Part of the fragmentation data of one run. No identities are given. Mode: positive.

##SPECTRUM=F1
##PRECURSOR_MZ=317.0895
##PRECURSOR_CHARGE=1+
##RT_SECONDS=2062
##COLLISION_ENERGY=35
peak;mass/charge;Height
1;239.210;2
2;245.304;3
3;251.263;4
4;262.323;5
5;263.286;4
6;280.272;59
7;298.282;100
8;299.367;14
//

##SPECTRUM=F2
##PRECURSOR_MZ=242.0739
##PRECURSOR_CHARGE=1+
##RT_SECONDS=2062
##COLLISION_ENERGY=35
peak;mass/charge;Height
1;84.099;11
2;155.175;11
3;159.804;22
4;168.095;24
5;177.218;38
6;183.021;22
7;186.146;14
8;190.023;13
9;194.158;29
10;199.029;30
11;201.011;100
12;202.147;20
13;204.085;48
14;206.232;39
15;207.201;22
16;208.942;50
17;210.147;12
18;212.911;47
19;223.183;31
20;224.234;99
21;225.053;17
22;232.822;21
//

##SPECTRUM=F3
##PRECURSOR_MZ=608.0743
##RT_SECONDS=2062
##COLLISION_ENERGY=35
peak;mass/charge;Height
1;349.962;6
2;353.017;10
3;363.308;8
4;367.788;13
5;385.794;2
6;395.233;100
7;396.238;24
8;427.049;17
9;441.882;67
10;516.060;5
11;561.000;10
12;562.050;2
13;575.193;4
14;575.984;11
15;577.138;6
16;589.973;75
17;591.947;25
//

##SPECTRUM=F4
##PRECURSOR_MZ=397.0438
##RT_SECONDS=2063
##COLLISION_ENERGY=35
peak;mass/charge;Height
1;195.094;13
2;236.148;14
3;284.785;26
4;306.870;37
5;313.075;12
6;313.901;9
7;325.196;9
8;336.215;8
9;339.167;15
10;341.207;12
11;351.122;13
12;353.272;7
13;365.219;64
14;368.164;23
15;369.001;35
16;369.885;10
17;377.090;14
18;378.285;18
19;379.178;36
20;380.777;42
21;381.942;100
22;382.957;18
//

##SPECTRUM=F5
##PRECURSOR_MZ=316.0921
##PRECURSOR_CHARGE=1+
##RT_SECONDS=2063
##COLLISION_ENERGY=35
peak;mass/charge;Height
1;245.229;3
2;263.300;3
3;280.312;71
4;298.227;100
//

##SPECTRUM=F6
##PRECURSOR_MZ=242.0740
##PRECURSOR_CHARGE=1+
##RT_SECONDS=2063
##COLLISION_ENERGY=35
peak;mass/charge;Height
1;85.099;25
2;168.120;12
3;172.102;21
4;175.949;13
5;178.155;58
6;185.097;32
7;186.210;9
8;194.009;43
9;200.070;27
10;201.111;100
11;202.227;29
12;204.121;67
13;205.239;11
14;206.133;87
15;209.180;36
16;211.116;10
17;213.105;13
18;219.071;26
19;221.073;33
20;224.224;82
21;225.199;37
22;233.861;27
//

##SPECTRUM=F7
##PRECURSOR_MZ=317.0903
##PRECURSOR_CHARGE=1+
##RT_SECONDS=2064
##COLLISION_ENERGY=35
peak;mass/charge;Height
1;233.279;2
2;245.254;3
3;251.268;2
4;262.258;4
5;268.198;3
6;280.270;64
7;298.233;100
8;299.347;19
//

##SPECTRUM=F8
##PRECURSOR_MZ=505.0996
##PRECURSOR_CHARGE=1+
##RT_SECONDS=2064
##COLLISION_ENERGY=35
peak;mass/charge;Height
1;251.005;2
2;265.000;2
3;282.980;6
4;473.000;100
5;487.166;38
6;488.944;59
//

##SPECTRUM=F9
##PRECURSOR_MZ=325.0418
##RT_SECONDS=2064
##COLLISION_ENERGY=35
peak;mass/charge;Height
1;212.235;4
2;268.124;100
3;269.194;4
4;279.099;6
5;280.995;5
6;308.919;8
//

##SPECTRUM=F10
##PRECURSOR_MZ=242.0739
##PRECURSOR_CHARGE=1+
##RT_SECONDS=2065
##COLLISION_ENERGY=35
peak;mass/charge;Height
1;88.088;35
2;101.955;18
3;115.978;15
4;144.144;14
5;169.058;29
6;175.846;17
7;177.991;18
8;184.058;19
9;189.992;50
10;192.021;20
11;197.193;32
12;198.187;13
13;201.194;100
14;202.048;14
15;204.174;50
16;206.105;22
17;208.991;87
18;211.903;37
19;214.046;63
20;218.872;23
21;224.161;61
22;234.058;29
//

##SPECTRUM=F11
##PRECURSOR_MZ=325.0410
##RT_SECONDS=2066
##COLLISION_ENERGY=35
peak;mass/charge;Height
1;212.166;4
2;268.144;100
3;269.167;5
4;279.013;7
5;281.020;6
6;309.030;11
//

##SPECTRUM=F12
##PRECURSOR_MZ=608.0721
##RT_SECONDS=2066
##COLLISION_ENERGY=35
peak;mass/charge;Height
1;349.987;5
2;352.935;5
3;363.206;7
4;364.302;2
5;367.701;8
6;395.192;100
7;396.230;28
8;426.973;10
9;441.961;48
10;448.225;2
11;515.936;3
12;560.987;7
13;562.030;3
14;575.312;4
15;576.050;6
16;577.189;4
17;589.412;8
18;590.041;49
19;591.448;4
20;592.105;12
//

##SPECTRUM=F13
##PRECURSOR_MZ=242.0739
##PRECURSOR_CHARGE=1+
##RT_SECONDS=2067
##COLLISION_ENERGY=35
peak;mass/charge;Height
1;73.977;19
2;80.995;25
3;140.116;45
4;160.069;25
5;167.898;20
6;169.169;21
7;178.079;51
8;182.195;31
9;186.173;31
10;194.088;90
11;197.153;33
12;199.210;17
13;201.101;56
14;202.196;30
15;204.001;100
16;205.949;82
17;209.067;41
18;213.158;31
19;214.109;43
20;215.073;25
21;223.813;82
22;228.948;28
//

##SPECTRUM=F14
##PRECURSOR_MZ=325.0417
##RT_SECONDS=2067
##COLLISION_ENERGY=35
peak;mass/charge;Height
1;212.143;3
2;268.175;100
3;269.170;11
4;279.014;13
5;281.126;3
6;307.178;3
7;309.094;6
//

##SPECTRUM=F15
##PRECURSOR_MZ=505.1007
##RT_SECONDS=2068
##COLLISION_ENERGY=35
peak;mass/charge;Height
1;264.987;2
2;282.977;7
3;413.139;3
4;473.065;100
5;487.014;36
6;488.960;53
//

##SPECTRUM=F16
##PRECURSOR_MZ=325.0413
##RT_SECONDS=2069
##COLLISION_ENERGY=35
peak;mass/charge;Height
1;212.083;4
2;268.181;100
3;269.151;10
4;279.042;20
5;280.883;5
6;306.928;4
7;308.993;5
//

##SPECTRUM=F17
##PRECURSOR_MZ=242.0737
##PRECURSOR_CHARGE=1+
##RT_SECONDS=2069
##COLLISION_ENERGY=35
peak;mass/charge;Height
1;99.120;9
2;109.024;9
3;149.197;27
4;166.217;12
5;167.204;15
6;178.164;27
7;182.091;28
8;190.065;12
9;192.223;8
10;194.127;22
11;195.985;20
12;197.205;31
13;198.017;11
14;201.099;65
15;204.084;77
16;205.887;34
17;209.044;40
18;214.199;48
19;219.138;32
20;224.199;100
21;227.243;30
22;228.092;9
//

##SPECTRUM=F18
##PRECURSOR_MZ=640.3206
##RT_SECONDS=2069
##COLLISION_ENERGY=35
peak;mass/charge;Height
1;280.190;4
2;284.224;5
3;316.276;100
4;397.450;6
5;412.868;4
6;414.057;4
7;429.271;15
8;448.270;5
9;516.195;3
10;548.307;6
11;558.275;9
12;559.020;46
13;559.712;17
14;575.990;4
15;593.781;8
16;601.808;5
17;609.290;4
18;613.356;30
19;618.560;3
20;621.299;8
21;622.017;17
22;625.681;4
//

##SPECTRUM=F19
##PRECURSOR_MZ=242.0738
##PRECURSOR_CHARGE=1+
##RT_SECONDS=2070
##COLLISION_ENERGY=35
peak;mass/charge;Height
1;102.001;8
2;123.011;8
3;137.977;9
4;149.147;10
5;171.186;17
6;186.219;17
7;186.973;11
8;190.129;34
9;194.115;19
10;198.077;38
11;201.106;85
12;203.980;26
13;205.206;18
14;206.158;48
15;208.084;10
16;209.103;100
17;213.120;27
18;214.191;27
19;219.055;83
20;221.761;13
21;224.137;64
22;232.930;19
//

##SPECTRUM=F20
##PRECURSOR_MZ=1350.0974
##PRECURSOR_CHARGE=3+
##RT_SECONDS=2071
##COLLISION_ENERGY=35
peak;mass/charge;Height
1;1109.458;18
2;1633.118;28
3;1641.949;100
4;1643.419;42
5;1896.796;25
//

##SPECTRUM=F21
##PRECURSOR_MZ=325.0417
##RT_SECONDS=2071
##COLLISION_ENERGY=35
peak;mass/charge;Height
1;212.205;2
2;268.178;100
3;269.266;5
4;279.119;8
5;280.930;5
6;307.239;4
7;308.944;12
//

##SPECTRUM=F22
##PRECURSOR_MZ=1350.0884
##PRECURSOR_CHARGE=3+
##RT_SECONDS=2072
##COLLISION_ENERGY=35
peak;mass/charge;Height
1;489.152;6
2;652.042;12
3;653.136;3
4;765.061;8
5;1095.287;3
6;1132.644;3
7;1248.611;2
8;1402.869;6
9;1476.314;12
10;1477.006;10
11;1550.146;3
12;1593.427;3
13;1633.424;8
14;1641.807;29
15;1642.418;100
16;1643.135;16
17;1644.187;3
18;1698.557;4
19;1699.198;3
//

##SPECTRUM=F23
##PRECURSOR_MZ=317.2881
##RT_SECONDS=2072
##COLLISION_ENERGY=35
peak;mass/charge;Height
1;226.878;6
2;239.158;2
3;245.276;3
4;251.283;3
5;262.299;4
6;263.251;6
7;268.322;3
8;280.279;63
9;281.284;39
10;298.302;100
11;299.332;54
//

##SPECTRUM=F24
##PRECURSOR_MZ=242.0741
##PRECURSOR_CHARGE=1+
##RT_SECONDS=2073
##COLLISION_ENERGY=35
peak;mass/charge;Height
1;88.032;17
2;157.157;29
3;158.078;16
4;167.083;26
5;167.991;24
6;169.113;25
7;178.176;21
8;180.126;18
9;186.110;24
10;190.124;44
11;193.972;100
12;196.232;24
13;198.002;28
14;200.099;30
15;200.986;81
16;204.039;55
17;206.133;27
18;209.192;53
19;212.981;17
20;214.096;23
21;221.100;31
22;223.938;85
//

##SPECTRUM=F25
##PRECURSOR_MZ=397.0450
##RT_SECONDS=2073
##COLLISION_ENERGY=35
peak;mass/charge;Height
1;174.093;9
2;227.066;7
3;236.178;19
4;295.203;8
5;308.897;7
6;312.973;15
7;325.101;14
8;333.037;11
9;339.141;11
10;340.109;8
11;340.929;11
12;350.862;22
13;363.271;8
14;365.301;100
15;368.272;15
16;369.151;12
17;376.880;9
18;378.354;11
19;379.197;22
20;380.918;52
21;382.023;75
22;382.921;7
//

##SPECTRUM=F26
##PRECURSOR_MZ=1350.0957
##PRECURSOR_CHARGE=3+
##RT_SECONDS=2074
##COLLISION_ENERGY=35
peak;mass/charge;Height
1;489.136;3
2;652.101;14
3;652.964;3
4;765.131;7
5;1095.247;6
6;1132.953;7
7;1198.998;6
8;1403.159;9
9;1476.609;25
10;1550.255;3
11;1633.283;2
12;1641.794;21
13;1642.488;100
14;1698.831;19
15;1780.500;5
//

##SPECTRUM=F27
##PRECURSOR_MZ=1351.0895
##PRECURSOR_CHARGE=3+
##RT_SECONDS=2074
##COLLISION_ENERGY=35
peak;mass/charge;Height
1;489.056;4
2;652.017;8
3;653.072;2
4;765.036;6
5;766.098;2
6;1095.738;4
7;1133.121;4
8;1199.085;3
9;1403.500;5
10;1476.991;19
11;1477.893;2
12;1641.856;8
13;1642.817;100
14;1698.880;4
15;1699.529;7
//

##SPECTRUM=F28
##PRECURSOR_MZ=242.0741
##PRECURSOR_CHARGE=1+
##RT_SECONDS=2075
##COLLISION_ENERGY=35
peak;mass/charge;Height
1;116.143;25
2;135.165;10
3;166.131;11
4;186.114;31
5;190.223;28
6;194.089;51
7;197.177;27
8;201.057;23
9;201.909;15
10;204.195;15
11;205.985;17
12;208.997;100
13;209.842;10
14;212.079;23
15;213.062;18
16;214.059;28
17;221.150;15
18;224.147;44
19;225.159;18
20;227.215;10
21;230.110;11
22;238.010;16
//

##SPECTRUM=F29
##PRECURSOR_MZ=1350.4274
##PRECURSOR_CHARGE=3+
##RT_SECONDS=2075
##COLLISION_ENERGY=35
peak;mass/charge;Height
1;488.963;5
2;652.026;11
3;764.996;10
4;766.062;2
5;1078.132;2
6;1095.153;3
7;1132.725;3
8;1198.770;5
9;1402.971;10
10;1476.621;24
11;1477.601;3
12;1593.609;2
13;1641.675;17
14;1642.409;100
15;1698.727;12
16;1780.468;3
//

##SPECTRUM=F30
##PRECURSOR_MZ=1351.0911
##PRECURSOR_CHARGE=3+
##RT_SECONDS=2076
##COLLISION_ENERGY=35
peak;mass/charge;Height
1;489.008;3
2;652.064;12
3;652.940;3
4;765.083;5
5;1095.265;3
6;1133.297;4
7;1199.292;5
8;1403.221;3
9;1476.673;10
10;1477.350;11
11;1550.372;2
12;1641.969;13
13;1642.884;100
14;1699.225;9
15;1699.827;4
16;1780.472;3
//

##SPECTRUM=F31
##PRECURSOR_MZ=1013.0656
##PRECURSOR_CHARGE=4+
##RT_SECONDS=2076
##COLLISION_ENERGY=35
peak;mass/charge;Height
1;489.113;8
2;652.052;14
3;653.039;2
4;765.043;21
5;766.151;3
6;902.972;4
7;935.868;4
8;984.800;11
9;990.832;5
10;1063.868;8
11;1064.621;8
12;1078.065;2
13;1095.251;100
14;1096.448;9
15;1113.727;6
16;1132.895;32
17;1170.586;3
18;1187.347;23
19;1198.988;10
20;1199.702;4
21;1353.691;9
//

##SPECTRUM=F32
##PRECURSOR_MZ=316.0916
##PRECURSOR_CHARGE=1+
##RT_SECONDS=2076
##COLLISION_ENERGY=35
peak;mass/charge;Height
1;245.262;3
2;263.323;3
3;280.263;66
4;298.240;100
//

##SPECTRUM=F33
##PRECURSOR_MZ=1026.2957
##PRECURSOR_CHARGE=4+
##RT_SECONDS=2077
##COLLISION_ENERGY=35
peak;mass/charge;Height
1;853.828;11
2;882.101;9
3;932.363;12
4;938.590;19
5;964.526;13
6;968.966;32
7;987.728;10
8;988.498;25
9;989.745;9
10;990.476;14
11;991.259;28
12;992.708;39
13;997.121;100
14;1055.324;7
15;1061.677;9
16;1064.396;13
17;1065.298;7
18;1113.850;12
19;1145.964;9
20;1198.716;10
21;1199.494;11
22;1353.780;7
//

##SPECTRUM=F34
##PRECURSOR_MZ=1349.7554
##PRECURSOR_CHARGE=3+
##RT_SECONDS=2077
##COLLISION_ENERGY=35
peak;mass/charge;Height
1;489.043;4
2;652.136;10
3;653.075;2
4;765.078;6
5;1095.166;4
6;1127.095;2
7;1132.789;8
8;1198.893;6
9;1243.110;2
10;1402.822;6
11;1403.483;6
12;1476.492;22
13;1477.186;5
14;1550.160;3
15;1633.851;2
16;1641.871;43
17;1642.477;100
18;1643.789;4
19;1698.869;14
20;1780.697;2
//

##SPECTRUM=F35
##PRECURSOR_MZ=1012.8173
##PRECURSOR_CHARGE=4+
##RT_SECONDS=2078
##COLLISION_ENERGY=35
peak;mass/charge;Height
1;489.057;4
2;651.994;10
3;653.130;3
4;765.129;20
5;766.099;3
6;902.423;6
7;935.722;7
8;979.443;3
9;984.670;11
10;991.050;3
11;1064.330;9
12;1094.992;100
13;1096.232;9
14;1113.520;11
15;1132.625;31
16;1133.392;5
17;1135.511;2
18;1156.554;2
19;1186.953;24
20;1198.834;11
21;1224.955;2
22;1353.365;5
//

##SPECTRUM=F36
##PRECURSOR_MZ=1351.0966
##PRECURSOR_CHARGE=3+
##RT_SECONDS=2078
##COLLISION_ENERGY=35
peak;mass/charge;Height
1;488.937;4
2;652.023;10
3;653.200;3
4;765.087;7
5;766.061;3
6;1078.219;2
7;1095.157;3
8;1133.102;3
9;1198.905;3
10;1403.146;4
11;1403.826;3
12;1476.563;10
13;1477.302;10
14;1641.884;10
15;1642.792;100
16;1698.985;6
17;1699.784;4
//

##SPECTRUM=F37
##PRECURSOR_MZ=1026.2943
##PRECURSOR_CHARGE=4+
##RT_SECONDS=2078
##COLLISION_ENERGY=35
peak;mass/charge;Height
1;882.264;20
2;903.230;9
3;924.024;8
4;932.423;12
5;938.659;27
6;939.638;8
7;965.569;8
8;968.925;53
9;987.924;21
10;988.696;21
11;990.256;28
12;991.200;32
13;992.668;52
14;997.189;100
15;1055.566;10
16;1061.998;9
17;1064.173;12
18;1113.737;18
19;1114.665;11
20;1198.863;12
21;1199.798;11
22;1354.382;9
//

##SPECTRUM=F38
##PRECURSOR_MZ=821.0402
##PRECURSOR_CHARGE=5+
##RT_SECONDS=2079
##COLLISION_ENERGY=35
peak;mass/charge;Height
1;660.897;22
2;699.591;15
3;713.742;46
4;748.936;55
5;749.656;25
6;756.159;31
7;849.958;23
8;850.708;30
9;906.496;14
10;907.158;14
11;987.637;19
12;988.519;34
13;990.735;23
14;996.948;13
15;1061.576;100
16;1062.620;38
17;1144.834;25
18;1145.476;53
19;1146.104;68
20;1146.749;32
21;1202.636;16
22;1238.072;19
//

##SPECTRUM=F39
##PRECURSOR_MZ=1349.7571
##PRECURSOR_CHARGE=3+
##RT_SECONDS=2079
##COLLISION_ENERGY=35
peak;mass/charge;Height
1;489.162;2
2;652.070;8
3;765.107;7
4;1095.156;3
5;1132.424;3
6;1133.048;3
7;1199.048;4
8;1403.066;5
9;1476.543;15
10;1477.379;4
11;1550.353;2
12;1633.459;2
13;1642.270;100
14;1698.567;10
15;1780.417;3
//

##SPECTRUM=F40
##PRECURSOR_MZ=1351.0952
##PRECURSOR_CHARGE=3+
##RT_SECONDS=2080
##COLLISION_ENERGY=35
peak;mass/charge;Height
1;489.012;3
2;652.073;6
3;653.156;3
4;765.203;6
5;1095.420;4
6;1133.242;6
7;1199.524;4
8;1403.206;3
9;1476.934;12
10;1477.773;4
11;1594.419;2
12;1641.861;8
13;1642.861;100
14;1699.463;10
//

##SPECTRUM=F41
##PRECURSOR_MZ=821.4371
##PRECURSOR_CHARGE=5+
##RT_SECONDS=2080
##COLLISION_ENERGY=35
peak;mass/charge;Height
1;613.554;13
2;661.107;30
3;670.184;12
4;699.661;15
5;713.642;41
6;749.279;73
7;756.116;36
8;805.772;10
9;850.231;35
10;906.388;11
11;907.080;15
12;987.783;29
13;988.665;27
14;990.932;26
15;1060.975;19
16;1061.692;77
17;1062.617;37
18;1145.312;71
19;1146.179;100
20;1147.235;15
21;1202.613;17
22;1237.810;20
//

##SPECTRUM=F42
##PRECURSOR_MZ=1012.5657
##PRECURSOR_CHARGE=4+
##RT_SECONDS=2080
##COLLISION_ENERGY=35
peak;mass/charge;Height
1;489.044;3
2;652.045;11
3;765.075;18
4;766.048;3
5;902.784;5
6;935.809;5
7;984.673;12
8;990.699;4
9;1063.991;6
10;1064.680;4
11;1095.161;100
12;1096.451;4
13;1113.766;4
14;1132.827;27
15;1170.330;2
16;1187.216;19
17;1198.914;7
18;1353.319;3
//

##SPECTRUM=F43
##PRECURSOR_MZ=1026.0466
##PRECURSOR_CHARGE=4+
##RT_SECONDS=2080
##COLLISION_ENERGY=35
peak;mass/charge;Height
1;853.131;9
2;853.909;10
3;863.765;6
4;881.664;6
5;932.433;14
6;938.355;11
7;939.158;9
8;968.696;22
9;987.969;10
10;988.588;8
11;989.972;6
12;990.831;35
13;991.648;15
14;992.663;27
15;997.093;100
16;1064.277;13
17;1113.959;12
18;1145.385;7
19;1198.817;16
20;1199.801;7
21;1353.522;7
22;1396.374;6
//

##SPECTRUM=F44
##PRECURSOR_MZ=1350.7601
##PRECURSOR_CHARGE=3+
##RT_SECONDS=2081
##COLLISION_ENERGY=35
peak;mass/charge;Height
1;489.078;3
2;652.056;11
3;765.078;6
4;1095.681;2
5;1133.099;7
6;1199.043;3
7;1403.117;5
8;1403.755;4
9;1476.666;17
10;1477.351;5
11;1593.534;3
12;1633.590;3
13;1641.734;10
14;1642.562;100
15;1644.012;4
16;1698.953;12
//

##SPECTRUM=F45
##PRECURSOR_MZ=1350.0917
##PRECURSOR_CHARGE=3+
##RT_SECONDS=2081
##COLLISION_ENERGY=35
peak;mass/charge;Height
1;461.460;16
2;577.978;18
3;652.225;9
4;764.680;35
5;1294.438;34
6;1476.567;47
7;1583.733;15
8;1642.388;100
9;1981.321;28
//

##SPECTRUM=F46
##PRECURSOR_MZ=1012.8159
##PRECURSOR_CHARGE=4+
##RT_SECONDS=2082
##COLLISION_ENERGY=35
peak;mass/charge;Height
1;489.060;7
2;652.047;13
3;765.051;12
4;935.884;4
5;961.002;3
6;984.578;17
7;985.643;3
8;990.385;4
9;1064.264;9
10;1094.462;3
11;1095.107;100
12;1096.425;5
13;1113.703;6
14;1132.812;33
15;1133.514;3
16;1170.257;3
17;1186.975;16
18;1187.793;5
19;1198.672;4
20;1199.361;3
21;1353.127;3
22;1353.780;5
//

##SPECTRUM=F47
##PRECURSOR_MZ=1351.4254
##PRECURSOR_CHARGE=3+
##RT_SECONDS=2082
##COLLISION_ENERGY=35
peak;mass/charge;Height
1;488.944;7
2;652.056;16
3;653.055;7
4;765.069;11
5;766.107;6
6;1078.009;3
7;1095.581;4
8;1133.315;12
9;1199.281;7
10;1402.915;3
11;1403.623;8
12;1476.167;3
13;1477.269;39
14;1550.724;2
15;1594.368;4
16;1642.219;42
17;1642.878;100
18;1643.533;78
19;1644.780;3
20;1699.245;11
21;1699.967;9
22;1781.177;3
//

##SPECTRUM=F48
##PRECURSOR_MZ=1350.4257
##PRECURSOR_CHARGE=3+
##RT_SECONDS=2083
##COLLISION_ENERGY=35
peak;mass/charge;Height
1;489.056;4
2;652.015;10
3;653.112;4
4;764.744;3
5;765.417;3
6;1095.374;4
7;1133.019;7
8;1170.240;3
9;1198.988;2
10;1403.094;4
11;1476.643;18
12;1477.467;3
13;1642.300;100
14;1698.719;7
15;1699.508;2
//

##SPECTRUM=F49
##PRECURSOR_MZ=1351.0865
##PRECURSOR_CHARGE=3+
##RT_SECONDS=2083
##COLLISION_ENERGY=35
peak;mass/charge;Height
1;489.043;4
2;652.063;7
3;653.068;3
4;765.123;5
5;766.242;2
6;1095.760;2
7;1133.137;4
8;1403.908;4
9;1476.961;14
10;1477.851;3
11;1550.532;3
12;1642.004;9
13;1642.917;100
14;1698.873;4
15;1699.562;8
16;1780.977;2
//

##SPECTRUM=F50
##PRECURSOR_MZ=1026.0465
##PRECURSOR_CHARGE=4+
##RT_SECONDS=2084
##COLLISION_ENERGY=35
peak;mass/charge;Height
1;652.030;8
2;853.239;13
3;854.010;12
4;931.925;9
5;938.728;19
6;939.501;8
7;969.009;51
8;988.140;30
9;990.364;19
10;991.109;31
11;991.868;17
12;992.815;47
13;997.283;100
14;998.010;11
15;1064.304;10
16;1113.520;15
17;1114.338;11
18;1198.950;20
19;1199.797;12
20;1249.121;9
21;1353.603;10
22;1354.217;8
//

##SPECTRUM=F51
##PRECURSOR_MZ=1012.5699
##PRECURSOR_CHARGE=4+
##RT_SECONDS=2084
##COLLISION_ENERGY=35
peak;mass/charge;Height
1;489.082;4
2;652.032;12
3;764.998;17
4;766.196;3
5;935.881;5
6;984.779;18
7;990.885;8
8;1064.141;12
9;1064.905;5
10;1078.237;6
11;1089.073;4
12;1095.298;100
13;1096.917;3
14;1113.603;3
15;1114.370;4
16;1132.896;26
17;1133.751;4
18;1170.416;3
19;1187.111;19
20;1198.635;4
21;1199.283;5
22;1353.105;3
//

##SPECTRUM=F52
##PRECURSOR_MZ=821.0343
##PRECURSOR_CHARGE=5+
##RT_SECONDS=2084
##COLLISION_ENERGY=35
peak;mass/charge;Height
1;613.642;11
2;660.908;33
3;699.521;11
4;713.572;63
5;749.171;68
6;750.053;12
7;756.131;41
8;763.779;11
9;806.107;18
10;850.223;41
11;907.177;18
12;938.921;13
13;988.164;48
14;990.754;28
15;991.681;11
16;1061.321;91
17;1062.087;77
18;1145.385;99
19;1146.251;100
20;1202.105;19
21;1237.474;19
22;1238.333;16
//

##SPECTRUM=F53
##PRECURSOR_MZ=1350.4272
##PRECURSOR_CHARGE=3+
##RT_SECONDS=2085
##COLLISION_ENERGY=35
peak;mass/charge;Height
1;489.064;3
2;652.110;6
3;765.152;7
4;766.160;2
5;1078.198;2
6;1095.131;3
7;1132.850;4
8;1198.889;4
9;1403.129;5
10;1476.492;19
11;1477.209;4
12;1550.240;3
13;1641.689;11
14;1642.432;100
15;1643.486;3
16;1644.152;3
17;1698.882;11
18;1780.447;2
//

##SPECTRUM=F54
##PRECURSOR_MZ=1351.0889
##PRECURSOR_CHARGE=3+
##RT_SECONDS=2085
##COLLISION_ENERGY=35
peak;mass/charge;Height
1;489.043;4
2;652.057;8
3;653.133;3
4;765.041;5
5;765.962;3
6;1095.473;4
7;1133.181;7
8;1198.938;3
9;1199.772;3
10;1403.357;6
11;1477.048;21
12;1477.994;4
13;1641.877;9
14;1642.867;100
15;1644.489;3
16;1698.787;3
17;1699.531;6
//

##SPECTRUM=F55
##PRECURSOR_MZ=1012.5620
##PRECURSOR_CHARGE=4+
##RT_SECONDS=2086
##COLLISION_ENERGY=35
peak;mass/charge;Height
1;652.175;7
2;765.053;14
3;814.848;5
4;854.557;4
5;903.155;4
6;911.756;4
7;945.729;4
8;952.415;4
9;972.485;4
10;984.988;7
11;994.512;4
12;1064.331;10
13;1089.594;4
14;1095.109;100
15;1096.129;14
16;1113.897;9
17;1132.349;8
18;1132.993;41
19;1170.934;7
20;1187.236;15
21;1188.009;5
22;1199.304;4
//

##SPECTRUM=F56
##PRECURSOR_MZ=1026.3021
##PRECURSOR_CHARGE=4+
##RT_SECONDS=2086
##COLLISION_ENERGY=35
peak;mass/charge;Height
1;804.059;7
2;850.189;8
3;853.492;16
4;881.926;11
5;882.770;7
6;932.235;10
7;938.386;11
8;939.161;19
9;964.758;13
10;968.893;43
11;988.074;25
12;988.859;13
13;990.686;36
14;991.486;14
15;992.614;41
16;996.646;19
17;997.269;100
18;1061.656;9
19;1064.053;11
20;1064.908;9
21;1113.764;15
22;1198.913;23
//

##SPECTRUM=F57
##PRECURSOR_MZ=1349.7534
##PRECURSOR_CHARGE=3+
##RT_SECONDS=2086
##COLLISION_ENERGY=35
peak;mass/charge;Height
1;1017.725;71
2;1173.810;44
3;1641.742;100
4;1723.938;66
//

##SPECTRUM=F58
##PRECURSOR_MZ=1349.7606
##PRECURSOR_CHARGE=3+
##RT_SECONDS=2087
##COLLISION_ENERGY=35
peak;mass/charge;Height
1;489.327;2
2;651.995;10
3;653.085;2
4;765.113;7
5;1133.007;3
6;1198.997;3
7;1402.920;5
8;1476.632;17
9;1477.454;2
10;1550.268;2
11;1642.344;100
12;1643.559;3
13;1698.761;5
14;1699.506;2
15;1780.366;2
//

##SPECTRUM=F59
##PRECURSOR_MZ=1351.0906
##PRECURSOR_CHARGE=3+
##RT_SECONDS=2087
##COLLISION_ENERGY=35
peak;mass/charge;Height
1;489.050;4
2;490.164;2
3;652.055;11
4;653.234;4
5;765.188;9
6;766.274;3
7;1078.290;3
8;1095.242;4
9;1132.802;3
10;1133.422;4
11;1199.071;4
12;1199.849;2
13;1403.148;7
14;1476.576;16
15;1477.327;20
16;1550.627;3
17;1633.663;2
18;1642.224;49
19;1643.030;100
20;1699.090;10
21;1700.093;3
22;1780.932;5
//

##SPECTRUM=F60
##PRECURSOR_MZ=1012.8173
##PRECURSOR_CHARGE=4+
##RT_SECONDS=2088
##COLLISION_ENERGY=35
peak;mass/charge;Height
1;489.088;6
2;652.045;11
3;653.435;4
4;765.014;10
5;780.627;3
6;902.868;3
7;935.745;5
8;962.225;3
9;984.260;14
10;984.886;12
11;990.745;7
12;1063.137;3
13;1064.248;14
14;1095.170;100
15;1095.997;6
16;1113.843;9
17;1132.668;21
18;1133.288;8
19;1187.043;16
20;1198.950;13
21;1353.041;3
22;1353.873;6
//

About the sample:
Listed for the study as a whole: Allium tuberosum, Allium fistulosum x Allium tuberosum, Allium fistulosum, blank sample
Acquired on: LTQ-FT (Thermo Fisher Scientific)
Sample: tissue: leaf; organism: Allium fistulosum; cultivar: Nissatonegi
Project: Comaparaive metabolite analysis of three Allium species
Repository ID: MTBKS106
